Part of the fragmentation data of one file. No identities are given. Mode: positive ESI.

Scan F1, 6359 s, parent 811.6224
811.6204|100; 606.9631|2; 606.5521|2; 561.8265|2; 198.1439|3; 185.0758|5; 184.0737|9; 158.9666|2; 138.1368|3; 90.9733|2

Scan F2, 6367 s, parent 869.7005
823.7337|42; 669.4710|25; 613.4805|35; 577.5044|25; 575.4983|54; 541.4261|48; 224.9331|32; 109.1026|42; 85.1028|33; 46.0665|100

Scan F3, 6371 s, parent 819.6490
819.6456|100; 541.4165|2; 532.3113|1; 517.4235|2; 495.4354|2; 226.9518|1; 184.0693|1; 85.0999|1; 46.0658|25

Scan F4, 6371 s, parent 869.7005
670.4872|18; 620.4687|10; 542.4276|13; 430.9127|10; 294.9337|14; 293.2048|13; 249.2212|23; 206.0156|19; 200.1106|11; 46.0660|100

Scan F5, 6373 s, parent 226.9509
196.0015|5; 186.8723|5; 167.0205|18; 154.9587|12; 138.0638|9; 134.8657|4; 101.0592|6; 95.0510|11; 90.9763|100; 55.0543|12

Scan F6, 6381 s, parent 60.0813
60.0811|13; 45.0577|36; 44.0500|100

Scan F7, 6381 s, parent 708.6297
663.4572|5; 402.1834|5; 369.3500|12; 341.2067|5; 46.0659|100

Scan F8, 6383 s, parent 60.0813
60.0817|17; 45.0578|41; 44.0500|100; 43.0287|4; 43.0179|7

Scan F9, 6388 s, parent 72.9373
72.9365|46; 57.0553|5; 56.0488|12; 55.9349|61; 45.0527|13; 44.0501|100; 42.0342|31; 41.0265|5

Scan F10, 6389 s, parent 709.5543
709.5505|100; 665.4550|1; 664.4485|1; 369.3506|2; 342.2105|1; 341.2068|13; 268.9403|1; 81.0720|1; 47.0680|2; 46.0658|17

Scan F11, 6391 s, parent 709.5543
709.5516|100; 664.4459|1; 553.8715|1; 370.3500|1; 369.3419|1; 341.2071|16; 299.0440|1; 187.1449|2; 90.9757|1; 46.0655|6

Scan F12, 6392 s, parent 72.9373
72.9377|37; 55.9348|100; 45.0344|5; 44.0499|66; 43.0418|6; 42.0338|9

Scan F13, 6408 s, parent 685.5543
685.5511|100; 515.1355|1; 430.0886|1; 429.0870|1; 346.4110|2; 317.2079|15; 285.2507|1; 253.9458|1; 175.1474|1; 95.0846|3

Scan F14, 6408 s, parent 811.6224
811.6176|100; 793.4383|2; 778.4974|2; 750.5350|2; 557.5093|2; 540.8708|2; 403.9372|2; 226.9534|3; 214.1502|5; 184.0721|14

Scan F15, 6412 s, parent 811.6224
811.6188|100; 727.4567|1; 648.6250|2; 647.1762|2; 565.0280|1; 498.8906|2; 336.9211|2; 206.0130|1; 184.0712|18; 86.0945|3

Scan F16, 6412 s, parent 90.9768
65.0389|100; 63.0242|9; 41.0378|11

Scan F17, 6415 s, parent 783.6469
783.6450|100; 663.4455|2; 605.1589|2; 542.3550|3; 515.4073|2; 226.9465|3; 184.0734|19; 121.0503|4; 95.0843|2; 81.0684|3

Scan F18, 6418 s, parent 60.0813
60.0811|35; 45.0575|22; 44.0501|100

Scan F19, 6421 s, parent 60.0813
45.0577|50; 44.0502|100

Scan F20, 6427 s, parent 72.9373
72.9368|41; 70.0649|10; 57.0572|9; 55.9347|44; 46.0658|8; 44.0500|100; 42.0340|26

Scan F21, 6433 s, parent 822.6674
822.6635|100; 542.4222|2; 100.1121|37

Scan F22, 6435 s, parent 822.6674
822.6628|100; 542.4208|2; 100.1121|38

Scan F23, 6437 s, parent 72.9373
72.9370|100; 57.0573|9; 55.9345|97; 45.0522|6; 44.0502|61; 42.0344|48

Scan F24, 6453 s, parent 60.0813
60.0817|26; 45.0580|30; 44.0502|100; 43.0178|8

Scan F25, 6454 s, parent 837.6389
837.6368|100; 612.5409|1; 574.9444|1; 565.7810|1; 550.9509|1; 523.4666|2; 430.9085|2; 371.3218|1; 274.1090|3; 184.0739|1

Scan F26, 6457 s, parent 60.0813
60.0812|34; 45.0580|31; 44.0501|100

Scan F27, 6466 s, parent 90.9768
74.9367|33; 65.0404|100; 57.0575|25; 46.0357|21; 45.0531|22; 45.0341|75

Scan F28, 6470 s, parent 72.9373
72.9374|100; 57.0583|11; 55.9348|98; 54.0344|13; 46.0662|6; 45.0333|4; 44.0504|71; 44.0133|11; 42.0347|40

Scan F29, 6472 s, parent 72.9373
72.9372|100; 57.0561|14; 57.0483|11; 56.0483|2; 55.9341|35; 54.9742|4; 45.0333|3; 44.9981|7; 44.0501|40; 42.0348|10

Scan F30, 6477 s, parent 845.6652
845.6598|100; 563.4051|2; 226.9440|2; 47.0701|3; 46.0657|47

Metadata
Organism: Homo sapiens
Mass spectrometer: 6545 Q-TOF LC/MS
Title: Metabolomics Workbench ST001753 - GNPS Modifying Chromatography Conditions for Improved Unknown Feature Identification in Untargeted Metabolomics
